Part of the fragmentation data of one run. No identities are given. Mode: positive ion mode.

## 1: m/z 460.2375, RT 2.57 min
# Peak m/z	Intensity
102.0525	0.32
120.0781	0.47
127.0824	0.15
129.0992	1.00
136.0735	0.50
155.0781	0.22
166.0828	0.16
169.0957	0.22
171.0705	0.14
173.0885	0.45
186.1188	0.32
198.0820	0.30
247.1036	0.15
249.1559	0.19
260.1912	0.39
283.1708	0.28
317.2093	0.19
414.2626	0.24

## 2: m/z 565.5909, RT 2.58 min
# Peak m/z	Intensity
104.0504	0.14
120.0786	0.14
129.0995	1.00
130.0836	0.13
147.1102	0.20
173.0877	0.15
185.0879	0.14
197.1228	0.16
201.0823	0.10
213.0828	0.23
215.1339	0.46
226.1127	0.31
240.1274	0.29
244.1234	0.19
262.1341	0.18
344.1183	0.12
409.1972	0.27
537.2904	0.13

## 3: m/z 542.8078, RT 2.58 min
# Peak m/z	Intensity
110.0692	0.12
120.0776	0.33
129.1011	0.13
141.0994	0.23
169.0932	0.60
169.1289	0.13
171.1068	0.16
175.1139	0.23
199.1756	1.00
215.1306	0.13
227.1707	0.59
240.1252	0.12
268.1599	0.21
270.1375	0.24
379.2072	0.17
391.1848	0.12
429.7254	0.13
490.2520	0.32

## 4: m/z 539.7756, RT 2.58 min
# Peak m/z	Intensity
120.0786	0.54
129.0991	0.39
141.0989	0.50
147.1088	0.45
155.0779	0.38
169.0926	0.99
171.1093	0.35
175.1153	0.63
185.1597	0.54
199.1016	0.52
199.1764	1.00
213.1561	0.81
226.1143	0.33
227.0959	0.34
235.1013	0.30
268.1577	0.39
362.1938	0.30
525.2508	0.30

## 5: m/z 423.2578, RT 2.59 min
# Peak m/z	Intensity
117.0661	0.14
129.1026	0.31
130.0860	0.38
145.0607	0.24
147.1128	0.45
157.1336	0.21
173.1282	0.87
185.1280	0.23
201.1230	1.00
202.1257	0.12
226.1190	0.12
244.1298	0.14
256.1646	0.14
260.1961	0.30
272.1597	0.73
331.2327	0.20
343.1961	0.23
402.2703	0.18

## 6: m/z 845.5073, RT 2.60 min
# Peak m/z	Intensity
129.1027	0.04
147.1120	0.04
201.1214	0.04
244.1285	0.04
260.1956	0.07
272.1572	0.06
313.1488	0.06
331.1622	0.09
331.2327	0.12
343.1972	0.05
402.2691	0.07
469.2360	0.04
470.2681	0.05
497.2690	0.06
515.2794	0.07
568.3058	0.07
586.3191	0.08
845.5053	1.00

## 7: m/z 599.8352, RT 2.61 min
# Peak m/z	Intensity
127.0869	0.67
141.0648	0.35
147.1128	0.27
155.0818	0.68
169.1323	0.43
197.1283	0.37
198.0859	0.50
217.0806	0.37
248.1598	0.82
284.1594	0.28
330.1655	0.37
413.2012	0.49
443.7636	0.34
474.3253	0.25
492.2904	1.00
492.7916	0.37
498.2879	0.25
526.2860	0.37

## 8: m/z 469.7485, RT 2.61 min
# Peak m/z	Intensity
110.0719	1.00
120.0808	0.91
129.1018	0.26
141.1023	0.17
147.1135	0.13
166.0610	0.20
169.0965	0.38
181.1102	0.22
209.1020	0.33
223.1530	0.16
249.1223	0.13
251.1498	0.15
262.1335	0.41
280.1401	0.82
281.1424	0.20
308.1702	0.20
393.2234	0.23
405.2176	0.13

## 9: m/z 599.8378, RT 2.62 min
# Peak m/z	Intensity
120.0804	0.38
127.0858	0.88
141.0647	0.50
147.1121	0.54
155.0802	0.78
159.0769	0.34
169.1322	0.46
197.1281	0.48
198.0861	0.43
217.0816	0.36
240.0988	0.41
248.1596	0.75
252.1342	0.34
330.1641	0.52
413.2017	0.71
492.2924	1.00
492.7926	0.47
526.2858	0.50

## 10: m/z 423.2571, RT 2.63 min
# Peak m/z	Intensity
110.0695	0.30
120.0809	1.00
129.1023	0.85
147.1119	0.80
157.0986	0.27
157.1361	0.24
173.1275	0.92
175.1175	0.37
185.1277	0.27
197.1301	0.27
201.1221	0.91
226.1180	0.26
260.1944	0.36
272.1581	0.32
331.2317	0.22
343.1960	0.30
379.2092	0.23
393.2177	0.22

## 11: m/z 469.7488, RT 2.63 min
# Peak m/z	Intensity
110.0713	0.96
120.0807	0.68
129.1013	0.35
141.1022	0.17
147.1121	0.16
166.0592	0.17
169.0977	0.44
176.1077	0.29
201.1208	0.17
209.0987	0.23
231.1102	0.26
262.1338	0.24
280.1400	1.00
281.1409	0.15
308.1717	0.24
393.2229	0.25
394.2270	0.14
428.2622	0.16

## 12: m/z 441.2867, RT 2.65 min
# Peak m/z	Intensity
129.0999	0.45
130.0845	0.29
136.0733	0.59
143.0772	0.40
143.1148	0.28
147.1103	0.40
171.1087	0.48
172.1047	0.21
186.1198	0.41
200.0979	0.20
214.1143	0.22
226.1509	0.34
244.1600	1.00
284.1891	0.23
299.1650	0.47
299.2032	0.44
300.1680	0.21
414.2252	0.29

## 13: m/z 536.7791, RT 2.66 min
# Peak m/z	Intensity
110.0700	0.58
120.0784	0.51
129.0988	1.00
143.1150	0.40
147.0740	0.45
147.1101	0.54
155.0793	0.43
156.0752	0.30
157.0923	0.33
158.0911	0.41
159.0906	0.41
200.0978	0.36
213.0817	0.38
219.0760	0.96
227.0973	0.41
244.1571	0.39
326.1697	0.33
428.2548	0.33

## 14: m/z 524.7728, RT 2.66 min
# Peak m/z	Intensity
110.0688	0.76
120.0794	0.54
127.0845	0.68
136.0724	0.66
143.1154	0.95
150.0562	0.67
155.0784	0.33
171.1108	0.40
171.1467	0.36
175.0859	0.86
185.0881	0.37
197.1251	0.49
200.1357	0.34
201.1191	0.34
203.0813	0.69
260.1013	1.00
263.1380	0.51
345.1893	0.37

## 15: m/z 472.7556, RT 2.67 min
# Peak m/z	Intensity
101.0685	0.23
110.0685	0.22
112.0830	0.22
120.0776	0.49
143.1131	0.33
169.1284	0.99
171.1061	0.26
175.1136	0.63
197.1226	0.26
215.1098	0.21
230.1223	0.35
231.1055	0.41
232.1326	0.35
242.1426	0.41
245.1216	0.25
248.1328	0.25
428.2479	1.00
429.2516	0.25

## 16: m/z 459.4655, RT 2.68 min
# Peak m/z	Intensity
110.0683	1.00
120.0771	0.40
129.0991	0.17
130.0821	0.19
136.0719	0.87
147.1073	0.19
162.0982	0.14
166.0554	0.21
174.0866	0.15
192.0960	0.12
195.0831	0.12
207.1174	0.18
225.0929	0.11
235.1121	0.32
237.1153	0.46
257.1327	0.14
283.1364	0.16
400.1513	0.16

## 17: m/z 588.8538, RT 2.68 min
# Peak m/z	Intensity
129.0988	0.44
130.0832	0.62
147.1079	0.47
156.0068	0.39
169.1279	1.00
197.1211	0.92
211.1367	0.34
228.1266	0.28
260.1854	0.44
285.0127	0.31
298.1658	0.35
306.9923	0.74
325.1770	0.88
422.2257	0.32
470.3196	0.33
539.3201	0.43
539.8224	0.62
557.3537	0.30

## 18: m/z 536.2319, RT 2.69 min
# Peak m/z	Intensity
110.0682	0.87
120.0769	0.30
130.0463	0.23
136.0718	0.63
147.0722	0.16
166.0555	0.25
192.0959	0.18
195.0822	0.14
201.0823	0.12
207.1171	0.18
235.1127	0.38
237.1160	1.00
238.1194	0.19
251.1177	0.23
257.1309	0.13
265.1097	0.15
285.1237	0.14
400.1508	0.13

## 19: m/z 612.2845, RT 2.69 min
# Peak m/z	Intensity
110.0682	0.29
120.0771	0.38
129.1003	0.13
136.0720	0.29
147.1080	0.10
166.0559	0.18
192.0953	0.20
195.0820	0.10
207.1164	0.18
235.1122	0.30
237.1157	1.00
238.1204	0.14
246.1775	0.16
265.1101	0.24
285.0121	0.11
325.1531	0.23
329.1461	0.29
589.3087	0.10

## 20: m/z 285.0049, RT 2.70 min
# Peak m/z	Intensity
92.0448	0.17
108.0390	1.00
109.0416	0.06
130.0094	0.14
132.0066	0.04
156.0027	0.91
157.0046	0.05
157.9981	0.03

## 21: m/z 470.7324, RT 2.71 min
# Peak m/z	Intensity
103.0505	0.09
110.0635	0.13
120.0739	1.00
121.0782	0.07
129.0962	0.08
130.0790	0.10
147.1061	0.11
155.9999	0.07
171.1031	0.08
199.0949	0.11
207.1001	0.11
233.1504	0.28
248.1458	0.21
282.1293	0.08
292.6860	0.07
330.1584	0.07
349.1886	0.11
446.2359	0.31

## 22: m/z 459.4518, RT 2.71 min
# Peak m/z	Intensity
103.0493	0.15
110.0651	1.00
120.0740	0.71
129.0947	0.34
130.0788	0.27
136.0679	0.81
137.0714	0.16
147.1033	0.21
162.0929	0.16
166.0505	0.23
174.0825	0.18
192.0900	0.17
197.0918	0.18
201.1125	0.16
225.0854	0.14
235.1048	0.57
237.1101	0.55
285.1186	0.19

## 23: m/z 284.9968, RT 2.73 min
# Peak m/z	Intensity
92.0420	0.17
108.0357	1.00
109.0384	0.06
130.0056	0.14
132.0017	0.05
155.9979	0.86
157.0003	0.06
157.9942	0.03

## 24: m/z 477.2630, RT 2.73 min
# Peak m/z	Intensity
129.0910	0.10
147.0994	0.16
155.0680	0.50
187.0544	0.11
199.1625	0.97
200.1648	0.14
218.1305	0.20
227.1545	0.43
256.1060	0.20
284.0989	1.00
285.1015	0.13
300.1281	0.12
331.2042	0.13
369.1800	0.15
397.1721	0.30
398.1750	0.08
440.2102	0.09
468.2032	0.12

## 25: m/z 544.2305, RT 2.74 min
# Peak m/z	Intensity
120.0702	0.70
129.0905	0.30
130.0756	0.32
147.0997	0.45
155.9974	0.51
158.0841	0.34
186.0747	0.30
201.1051	0.34
203.0989	1.00
207.0943	0.34
248.1380	0.57
267.0929	0.87
271.1205	0.37
282.1208	0.31
284.9936	0.35
408.1606	0.53
446.2214	0.93
447.2246	0.30

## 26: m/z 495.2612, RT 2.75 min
# Peak m/z	Intensity
120.0735	1.00
121.0761	0.11
156.1030	0.08
175.1078	0.34
186.1118	0.16
214.1043	0.12
215.1259	0.17
219.1348	0.51
220.1373	0.07
226.0672	0.07
233.1503	0.19
243.1172	0.23
244.0757	0.21
247.1280	0.16
261.1408	0.09
271.1576	0.13
343.1393	0.12
357.1537	0.25

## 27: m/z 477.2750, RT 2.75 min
# Peak m/z	Intensity
127.0773	0.11
129.0944	0.16
130.0780	0.12
147.1037	0.12
155.0726	0.45
199.1674	1.00
200.1710	0.15
215.1249	0.18
218.1349	0.27
227.1594	0.33
256.1133	0.21
284.1054	0.93
285.1055	0.18
300.1342	0.14
331.2100	0.09
369.1897	0.26
397.1817	0.38
468.2165	0.10

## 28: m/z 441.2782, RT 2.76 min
# Peak m/z	Intensity
116.0627	0.24
120.0714	0.03
129.0938	0.06
130.1041	0.04
143.0707	0.06
147.1018	0.03
184.0599	0.05
185.1529	1.00
186.1555	0.12
199.1682	0.04
201.1100	0.05
213.1450	0.75
214.1484	0.09
226.1421	0.06
227.1583	0.04
229.1393	0.19
230.1452	0.04
326.2175	0.04

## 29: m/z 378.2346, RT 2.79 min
# Peak m/z	Intensity
105.0551	0.10
120.0793	1.00
121.0812	0.15
129.1024	0.17
140.0763	0.12
172.1144	0.16
182.0071	0.12
184.0617	0.10
192.0729	0.14
193.0383	0.11
219.1467	0.20
255.1409	0.23
264.1249	0.11
267.1508	0.17
272.1706	0.14
279.1719	0.17
280.1678	0.17
366.2620	0.10

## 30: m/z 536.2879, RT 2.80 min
# Peak m/z	Intensity
104.0542	0.16
120.0826	0.51
129.1037	0.11
132.0833	0.10
147.1143	0.12
181.0995	0.11
199.1102	0.10
206.1024	0.47
207.1111	0.11
233.1669	0.14
248.1637	0.26
251.1243	1.00
252.1263	0.13
279.1194	0.19
282.1470	0.14
349.2113	0.13
428.2542	0.10
446.2655	0.50

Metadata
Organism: Homo sapiens
Mass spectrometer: maXis
Study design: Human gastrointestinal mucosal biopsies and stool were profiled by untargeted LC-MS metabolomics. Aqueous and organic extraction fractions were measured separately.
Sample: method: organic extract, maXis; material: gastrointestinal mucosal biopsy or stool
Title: Human dataset
Keywords: Human, Gastrointestinal tract
